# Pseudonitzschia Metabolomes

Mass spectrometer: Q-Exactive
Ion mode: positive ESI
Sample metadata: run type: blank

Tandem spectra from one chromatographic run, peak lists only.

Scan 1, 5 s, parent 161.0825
mz = np.array([79.0293, 80.0500, 81.0451, 92.0496, 93.0448, 94.0402, 94.0529, 95.0605, 96.0445, 105.0450, 107.0605, 108.0555, 111.0554, 119.0341, 119.0604, 120.0557, 121.0635, 133.0650, 134.0712, 136.0507, 144.0557, 161.0827])
intensity = np.array([16.8, 2.2, 2.4, 7.9, 60.8, 1.9, 2.0, 17.4, 23.7, 2.1, 4.7, 2.6, 8.7, 4.2, 17.4, 92.5, 25.8, 2.3, 17.0, 4.9, 2.1, 100.0])

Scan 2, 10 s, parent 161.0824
mz = np.array([79.0293, 80.0496, 92.0495, 93.0448, 94.0402, 94.0529, 95.0604, 96.0444, 105.0450, 105.0700, 107.0605, 108.0555, 110.0604, 111.0551, 119.0605, 120.0557, 121.0635, 133.1010, 134.0712, 136.0507, 144.0560, 161.0823])
intensity = np.array([12.7, 2.4, 9.7, 55.2, 2.4, 2.2, 16.7, 24.6, 2.7, 4.7, 6.3, 8.1, 2.0, 8.7, 20.2, 94.8, 24.6, 2.9, 20.5, 5.3, 2.6, 100.0])

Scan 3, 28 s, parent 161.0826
mz = np.array([78.0341, 79.0293, 80.0498, 92.0496, 93.0449, 94.0401, 94.0527, 95.0604, 96.0445, 105.0449, 105.0700, 107.0606, 108.0558, 110.0600, 111.0554, 119.0605, 120.0558, 121.0635, 134.0714, 136.0508, 144.0559, 161.0826])
intensity = np.array([1.5, 11.8, 4.2, 9.7, 63.3, 3.8, 2.4, 17.7, 23.0, 2.9, 2.4, 4.8, 6.2, 3.6, 8.8, 20.1, 90.6, 31.2, 20.5, 4.9, 3.2, 100.0])

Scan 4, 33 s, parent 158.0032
mz = np.array([75.9357, 78.9973, 97.0078, 106.9921, 111.9684, 116.9619, 125.0027, 134.9726, 148.0187, 158.0033])
intensity = np.array([1.7, 6.4, 41.7, 34.1, 1.1, 2.4, 100.0, 3.6, 1.6, 1.6])

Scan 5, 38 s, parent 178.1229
mz = np.array([91.0543, 119.0493, 125.0189, 155.0291, 178.1228])
intensity = np.array([14.6, 48.6, 0.6, 0.6, 100.0])

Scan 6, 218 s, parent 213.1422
mz = np.array([83.0218, 88.0759, 113.0167, 129.0479, 131.0275, 145.0429, 147.0221, 149.0970, 179.1003, 195.1314, 197.1106, 213.1420])
intensity = np.array([0.6, 1.4, 0.8, 17.1, 4.9, 30.2, 2.2, 0.5, 6.2, 17.8, 8.2, 100.0])

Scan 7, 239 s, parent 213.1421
mz = np.array([88.0758, 95.0161, 113.0167, 129.0479, 131.0273, 145.0429, 147.0221, 179.1000, 195.0959, 195.1313, 197.1106, 213.1420])
intensity = np.array([1.0, 0.8, 1.4, 18.0, 5.2, 27.1, 2.6, 5.3, 0.6, 17.6, 8.6, 100.0])

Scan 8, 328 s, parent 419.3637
mz = np.array([81.0700, 91.0541, 95.0856, 105.0699, 117.0699, 120.0810, 122.0966, 131.0856, 143.0858, 145.1012, 157.1016, 159.1172, 173.1328, 187.1484, 201.1639, 215.1797, 271.2053, 355.3002, 367.2979, 384.3266, 401.3526, 419.3637])
intensity = np.array([3.5, 3.4, 2.8, 74.1, 30.3, 4.1, 5.3, 35.2, 3.5, 11.3, 3.3, 3.1, 4.0, 4.2, 3.9, 1.6, 1.6, 15.2, 5.4, 100.0, 28.7, 5.8])

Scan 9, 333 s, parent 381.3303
mz = np.array([119.8919, 129.0478, 131.0274, 145.0428, 265.2704, 347.2889, 363.3194, 365.2460, 365.2993, 381.3300])
intensity = np.array([0.5, 12.0, 0.8, 15.6, 0.8, 2.4, 5.6, 0.5, 3.3, 100.0])

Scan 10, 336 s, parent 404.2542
mz = np.array([76.5342, 84.3957, 120.9662, 139.5818, 188.2972, 227.3219, 234.3063, 306.2761, 404.2533])
intensity = np.array([1.3, 1.3, 42.3, 1.3, 1.8, 1.5, 2.0, 100.0, 16.8])

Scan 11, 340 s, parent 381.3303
mz = np.array([95.0160, 113.0166, 129.0479, 131.0270, 145.0429, 147.0219, 347.2888, 363.3189, 365.2973, 381.3300])
intensity = np.array([0.5, 0.7, 13.6, 2.1, 18.6, 1.6, 2.5, 7.2, 3.5, 100.0])

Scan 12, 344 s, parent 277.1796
mz = np.array([119.0490, 147.0441, 165.0548, 203.1066, 221.1175, 259.1691, 277.1801])
intensity = np.array([1.8, 75.8, 100.0, 21.1, 48.1, 5.7, 3.5])

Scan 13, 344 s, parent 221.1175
mz = np.array([119.0491, 147.0441, 165.0547, 203.1067, 221.1169])
intensity = np.array([4.2, 100.0, 51.3, 18.1, 4.9])

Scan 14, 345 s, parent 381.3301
mz = np.array([113.0166, 129.0478, 131.0269, 145.0428, 147.0219, 347.2873, 363.3195, 365.2980, 381.3299])
intensity = np.array([1.4, 13.5, 2.7, 18.4, 0.8, 2.2, 6.3, 4.2, 100.0])

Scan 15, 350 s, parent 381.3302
mz = np.array([95.0160, 113.0163, 129.0480, 131.0274, 145.0428, 147.0224, 347.2882, 363.3195, 365.2998, 381.3300])
intensity = np.array([1.1, 1.3, 14.3, 2.4, 14.4, 1.6, 2.2, 7.1, 3.4, 100.0])

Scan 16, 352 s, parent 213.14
mz = np.array([88.0757, 95.0165, 113.0167, 117.1267, 129.0479, 131.0271, 145.0429, 147.0220, 148.9691, 179.0999, 195.1313, 197.1105, 213.1420])
intensity = np.array([5.1, 0.9, 0.7, 0.6, 21.0, 6.3, 29.6, 2.2, 1.1, 5.5, 17.9, 8.9, 100.0])

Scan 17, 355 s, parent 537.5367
mz = np.array([281.2951, 282.2788, 299.3054, 537.5346])
intensity = np.array([27.5, 100.0, 21.2, 4.8])

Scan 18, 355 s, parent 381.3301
mz = np.array([95.0160, 113.0167, 129.0479, 131.0273, 145.0428, 147.0216, 347.2874, 363.3202, 365.2972, 381.3300])
intensity = np.array([0.7, 1.5, 13.0, 2.4, 16.8, 1.4, 2.5, 7.0, 3.5, 100.0])

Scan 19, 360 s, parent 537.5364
mz = np.array([281.2950, 282.2790, 299.3052, 537.5366])
intensity = np.array([32.4, 100.0, 22.9, 7.2])

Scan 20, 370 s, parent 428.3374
mz = np.array([81.0701, 83.0856, 93.0702, 95.0857, 97.1013, 107.0857, 109.1013, 111.1170, 121.1012, 123.1169, 133.1016, 135.1171, 137.1326, 147.1170, 149.1327, 161.1329, 175.1487, 301.2890, 319.2992, 336.3268, 354.3351, 355.3214])
intensity = np.array([65.1, 43.7, 8.9, 70.8, 43.3, 8.7, 39.8, 22.5, 26.1, 31.1, 8.1, 21.8, 9.0, 16.8, 15.7, 8.5, 7.8, 38.3, 100.0, 70.8, 14.3, 15.4])

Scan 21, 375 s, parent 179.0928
mz = np.array([95.0605, 96.0560, 110.0712, 120.0558, 137.0823, 138.0662, 161.0823, 179.0933])
intensity = np.array([25.8, 5.4, 2.8, 7.5, 100.0, 2.3, 2.5, 13.5])

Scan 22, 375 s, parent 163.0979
mz = np.array([79.0292, 81.0449, 82.0528, 95.0603, 95.8864, 97.0761, 98.0713, 99.0553, 120.0561, 121.0637, 122.0714, 123.0792, 136.0872, 138.0770, 140.0820, 146.0717, 149.9387, 163.0980])
intensity = np.array([2.7, 33.8, 32.8, 9.0, 1.3, 5.5, 6.6, 2.1, 2.1, 1.3, 100.0, 27.1, 23.3, 1.6, 24.6, 1.5, 1.3, 84.2])

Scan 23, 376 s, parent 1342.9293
mz = np.array([307.1089, 327.0765, 383.1409, 439.2039, 495.2664, 551.3290, 607.3914, 663.4542])
intensity = np.array([1.0, 6.0, 25.1, 61.5, 100.0, 47.2, 62.6, 76.5])

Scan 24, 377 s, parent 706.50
mz = np.array([327.0778, 383.1411, 439.2036, 495.2663, 551.3288, 607.3918, 663.4547])
intensity = np.array([10.0, 27.9, 53.4, 100.0, 52.7, 51.4, 32.0])

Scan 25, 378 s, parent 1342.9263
mz = np.array([327.0775, 383.1411, 439.2034, 495.2664, 551.3291, 607.3917, 663.4545])
intensity = np.array([5.0, 15.7, 43.7, 100.0, 59.4, 60.2, 82.4])

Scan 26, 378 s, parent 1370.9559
mz = np.array([200.0474, 285.0387, 383.1405, 384.1466, 439.2036, 440.2035, 495.2663, 496.2684, 551.3290, 552.3319, 595.3869, 607.3928, 608.3955, 663.4546, 664.4578, 708.5065])
intensity = np.array([1.9, 2.0, 13.3, 3.2, 43.1, 4.1, 100.0, 9.6, 54.0, 4.4, 2.2, 46.9, 3.6, 67.8, 7.9, 2.4])

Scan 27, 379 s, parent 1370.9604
mz = np.array([108.8904, 323.3457, 327.0776, 383.1403, 439.2042, 440.2061, 495.2666, 496.2696, 497.2712, 551.3286, 552.3316, 570.6255, 607.3911, 608.3949, 663.4548, 664.4576, 665.4636, 671.6888, 708.5086, 974.5676, 984.8776])
intensity = np.array([1.7, 1.5, 2.6, 19.5, 54.0, 6.6, 100.0, 17.6, 2.6, 53.2, 8.6, 1.7, 52.2, 8.7, 81.1, 11.6, 3.3, 1.9, 7.2, 2.0, 2.3])

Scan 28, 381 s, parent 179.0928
mz = np.array([95.0605, 96.0556, 110.0715, 120.0559, 137.0823, 161.0601, 161.0824, 179.0930])
intensity = np.array([22.7, 2.9, 2.7, 5.5, 100.0, 4.6, 3.7, 15.2])

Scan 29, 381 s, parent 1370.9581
mz = np.array([327.0774, 368.4030, 383.1403, 384.1459, 439.2037, 440.2073, 495.2663, 496.2710, 497.2729, 505.8029, 551.3297, 552.3299, 607.3901, 608.3983, 609.3959, 649.7860, 663.4551, 664.4556, 665.4689, 708.5129, 836.0469, 947.9707])
intensity = np.array([2.5, 1.8, 16.3, 2.3, 48.8, 7.7, 100.0, 13.3, 2.8, 1.5, 44.5, 3.3, 38.1, 4.7, 1.6, 1.6, 58.0, 10.0, 2.6, 3.4, 1.9, 1.8])

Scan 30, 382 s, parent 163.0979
mz = np.array([79.0294, 81.0450, 82.0527, 88.9826, 95.0606, 97.0761, 98.0715, 120.0560, 121.0759, 122.0714, 123.0793, 136.0872, 140.0819, 163.0981])
intensity = np.array([2.1, 42.8, 32.5, 1.6, 12.8, 8.7, 2.4, 2.3, 3.1, 100.0, 26.2, 30.2, 22.9, 84.3])

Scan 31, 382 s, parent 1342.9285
mz = np.array([327.0796, 383.1411, 439.2039, 495.2664, 551.3289, 607.3923, 663.4545])
intensity = np.array([5.5, 20.3, 46.1, 100.0, 50.0, 45.7, 58.7])

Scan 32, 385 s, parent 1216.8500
mz = np.array([101.9223, 136.9483, 193.2381, 239.0155, 313.1806, 314.1844, 372.7183, 553.3900, 554.3927, 578.9829, 686.4454])
intensity = np.array([2.2, 2.6, 2.3, 2.2, 65.5, 21.3, 2.7, 100.0, 69.6, 2.9, 3.0])

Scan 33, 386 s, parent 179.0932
mz = np.array([95.0605, 96.0558, 97.0392, 120.0557, 137.0823, 138.0661, 161.0821, 179.0931])
intensity = np.array([21.9, 4.6, 1.0, 5.4, 100.0, 2.2, 3.0, 18.4])

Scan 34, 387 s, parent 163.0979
mz = np.array([78.0311, 79.0294, 81.0450, 82.0527, 95.0605, 97.0762, 98.0714, 120.0561, 121.0759, 122.0714, 123.0792, 136.0873, 140.0819, 163.0981])
intensity = np.array([1.0, 1.8, 40.6, 38.8, 7.6, 7.2, 7.3, 1.5, 2.9, 100.0, 32.2, 25.0, 28.1, 87.4])

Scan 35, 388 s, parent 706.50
mz = np.array([217.0317, 280.6880, 327.0775, 383.1410, 439.2037, 495.2662, 551.3287, 571.3015, 575.6540, 607.3918, 663.4548, 706.5068])
intensity = np.array([1.1, 1.2, 11.2, 22.4, 49.7, 100.0, 50.6, 1.2, 1.4, 56.3, 35.6, 1.8])

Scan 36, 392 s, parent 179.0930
mz = np.array([95.0604, 96.0556, 110.0713, 120.0559, 128.9506, 137.0823, 138.0665, 161.0822, 179.0929])
intensity = np.array([21.5, 2.7, 3.9, 4.9, 1.1, 100.0, 2.7, 3.2, 17.8])

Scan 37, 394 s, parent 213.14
mz = np.array([88.0755, 95.0158, 113.0165, 129.0479, 131.0272, 145.0429, 147.0224, 179.1001, 195.1314, 197.1108, 197.8187, 213.1420])
intensity = np.array([1.0, 0.6, 1.0, 20.2, 6.0, 29.2, 2.4, 5.4, 19.6, 7.8, 0.6, 100.0])

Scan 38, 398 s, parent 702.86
mz = np.array([90.9767, 158.9642, 226.9518, 233.2409, 270.2540, 294.9375, 362.9275, 430.9146, 473.3426, 484.9629])
intensity = np.array([40.4, 50.4, 100.0, 1.0, 1.1, 4.8, 19.1, 4.2, 1.1, 1.1])

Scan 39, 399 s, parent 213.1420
mz = np.array([95.0158, 113.0166, 129.0479, 131.0273, 145.0429, 147.0219, 179.1002, 195.1313, 197.1106, 213.1420])
intensity = np.array([0.5, 1.0, 17.0, 4.8, 26.2, 1.8, 5.6, 19.2, 9.1, 100.0])

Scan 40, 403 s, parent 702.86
mz = np.array([90.9767, 158.9642, 226.9518, 294.9373, 362.9267, 430.9142])
intensity = np.array([32.0, 46.1, 100.0, 4.4, 19.2, 5.1])

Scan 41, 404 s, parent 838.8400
mz = np.array([90.9767, 158.9641, 226.9517, 294.9386, 326.1747, 338.3297, 354.3945, 362.9266, 370.3653, 381.2372, 430.9144, 431.9297, 726.7923])
intensity = np.array([26.8, 35.6, 100.0, 4.8, 1.6, 1.4, 1.6, 26.5, 1.5, 1.6, 19.7, 1.4, 1.5])

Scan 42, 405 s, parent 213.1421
mz = np.array([88.0759, 95.0158, 113.0168, 129.0478, 131.0277, 145.0429, 147.0220, 159.0588, 163.1147, 179.1000, 195.1313, 197.1103, 213.1419])
intensity = np.array([1.1, 0.7, 1.0, 19.2, 5.0, 28.3, 1.1, 0.6, 0.5, 6.2, 17.8, 9.0, 100.0])

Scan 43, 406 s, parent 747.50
mz = np.array([76.0765, 149.1607, 159.0804, 161.0968, 177.0909, 187.0756, 189.0915, 205.0860, 215.0698, 223.0954, 233.0807, 249.8766, 251.0914, 269.1017, 403.2112, 440.3699, 515.3324, 575.3578, 635.3722, 687.4843, 747.5001])
intensity = np.array([1.6, 2.0, 6.9, 2.5, 2.3, 12.3, 6.8, 19.7, 4.1, 3.8, 18.5, 1.7, 30.2, 39.8, 7.2, 1.8, 3.0, 9.0, 2.9, 14.6, 100.0])

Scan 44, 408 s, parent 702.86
mz = np.array([90.9767, 158.9642, 226.9518, 294.9387, 362.9266, 430.9146])
intensity = np.array([39.3, 53.2, 100.0, 5.5, 21.6, 4.6])

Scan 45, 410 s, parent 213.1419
mz = np.array([83.8730, 129.0478, 131.0271, 145.0429, 147.0218, 168.8082, 179.0992, 195.1314, 197.1106, 213.1419])
intensity = np.array([0.6, 16.6, 4.1, 30.4, 1.2, 0.6, 5.1, 18.5, 8.0, 100.0])

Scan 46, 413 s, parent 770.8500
mz = np.array([90.9767, 158.9644, 226.9518, 294.9394, 362.9265, 430.9145, 673.2911])
intensity = np.array([29.0, 40.1, 100.0, 3.9, 20.8, 11.5, 1.1])

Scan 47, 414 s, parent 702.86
mz = np.array([90.9767, 158.9642, 226.9517, 294.9392, 362.9266, 430.9146])
intensity = np.array([34.0, 48.4, 100.0, 4.4, 21.7, 5.5])

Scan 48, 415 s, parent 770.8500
mz = np.array([90.9767, 144.8492, 158.9643, 172.2049, 195.7840, 201.7735, 226.9518, 294.9378, 362.9265, 430.9134, 519.6719, 654.7275, 758.1796])
intensity = np.array([31.9, 1.3, 46.4, 1.4, 1.6, 1.2, 100.0, 5.1, 27.3, 11.1, 1.5, 1.4, 1.5])

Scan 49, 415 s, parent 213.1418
mz = np.array([113.0160, 129.0480, 131.0275, 145.0429, 147.0223, 159.1151, 165.1583, 179.1002, 191.8983, 195.1313, 197.1108, 201.8475, 213.1420])
intensity = np.array([0.8, 17.9, 3.6, 25.4, 1.6, 0.6, 0.6, 6.2, 0.7, 18.5, 8.9, 0.8, 100.0])

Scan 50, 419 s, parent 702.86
mz = np.array([90.9767, 158.9642, 226.9517, 294.9390, 362.9266, 430.9142])
intensity = np.array([35.5, 49.1, 100.0, 5.4, 24.3, 4.6])

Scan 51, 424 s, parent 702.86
mz = np.array([90.9767, 158.9642, 226.9518, 294.9380, 362.9267, 430.9112])
intensity = np.array([36.0, 55.5, 100.0, 5.9, 22.8, 5.8])

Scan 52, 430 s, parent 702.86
mz = np.array([90.9767, 92.9722, 158.9642, 226.9518, 294.9390, 362.9272, 430.9133, 506.5631, 674.3013])
intensity = np.array([37.5, 1.1, 55.5, 100.0, 5.1, 21.3, 7.3, 1.2, 1.2])

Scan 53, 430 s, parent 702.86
mz = np.array([90.9767, 158.9642, 226.9518, 247.9478, 294.9386, 362.9272, 430.9165, 485.8875])
intensity = np.array([35.2, 51.0, 100.0, 1.0, 4.5, 19.5, 4.7, 1.1])

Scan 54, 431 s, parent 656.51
mz = np.array([90.9765, 105.0700, 133.0652, 151.0752, 161.0598, 179.0705, 189.0547, 197.0813, 207.0656, 216.9234, 225.0761, 243.0870, 355.2129, 447.3448, 467.3376])
intensity = np.array([1.2, 1.3, 5.0, 6.4, 11.1, 13.8, 9.4, 13.3, 18.7, 1.4, 100.0, 11.5, 4.7, 1.0, 2.7])

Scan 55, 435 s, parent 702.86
mz = np.array([90.9767, 158.9642, 226.9518, 294.9383, 362.9264, 430.9136])
intensity = np.array([39.1, 46.7, 100.0, 4.8, 19.6, 4.7])

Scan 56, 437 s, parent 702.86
mz = np.array([90.9767, 158.9643, 226.9518, 294.9384, 362.9265, 430.9144])
intensity = np.array([44.1, 55.8, 100.0, 6.0, 22.9, 5.8])

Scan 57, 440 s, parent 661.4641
mz = np.array([107.0855, 125.0196, 148.9046, 151.0753, 161.0595, 179.0701, 181.0855, 197.0816, 207.0652, 225.0762, 287.0249, 289.2715, 295.8969, 377.1935, 401.2752, 437.2128, 487.9899, 489.3195, 549.3411, 601.4454, 661.4655])
intensity = np.array([2.8, 1.7, 1.6, 1.6, 2.1, 7.7, 2.0, 2.5, 21.5, 58.9, 1.8, 1.7, 1.7, 2.6, 2.0, 2.0, 2.0, 7.6, 7.3, 7.4, 100.0])

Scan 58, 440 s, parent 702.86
mz = np.array([90.9767, 158.9643, 226.9518, 294.9395, 362.9263, 430.9138, 479.8597])
intensity = np.array([40.2, 51.5, 100.0, 5.9, 18.5, 4.1, 1.1])

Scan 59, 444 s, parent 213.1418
mz = np.array([88.0758, 98.0956, 113.0164, 129.0479, 131.0273, 140.0866, 145.0429, 147.0220, 179.1001, 194.0507, 195.0940, 195.1313, 197.1106, 213.1419])
intensity = np.array([0.7, 0.6, 1.3, 18.4, 4.5, 0.6, 28.1, 2.9, 7.6, 0.6, 0.9, 18.0, 10.9, 100.0])

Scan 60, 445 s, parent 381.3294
mz = np.array([92.0242, 102.1070, 108.1428, 129.0480, 131.0271, 145.0429, 211.0874, 363.3199, 365.2983, 370.1486, 381.3300])
intensity = np.array([0.7, 0.7, 0.8, 11.3, 1.0, 16.1, 0.8, 7.2, 4.7, 0.9, 100.0])
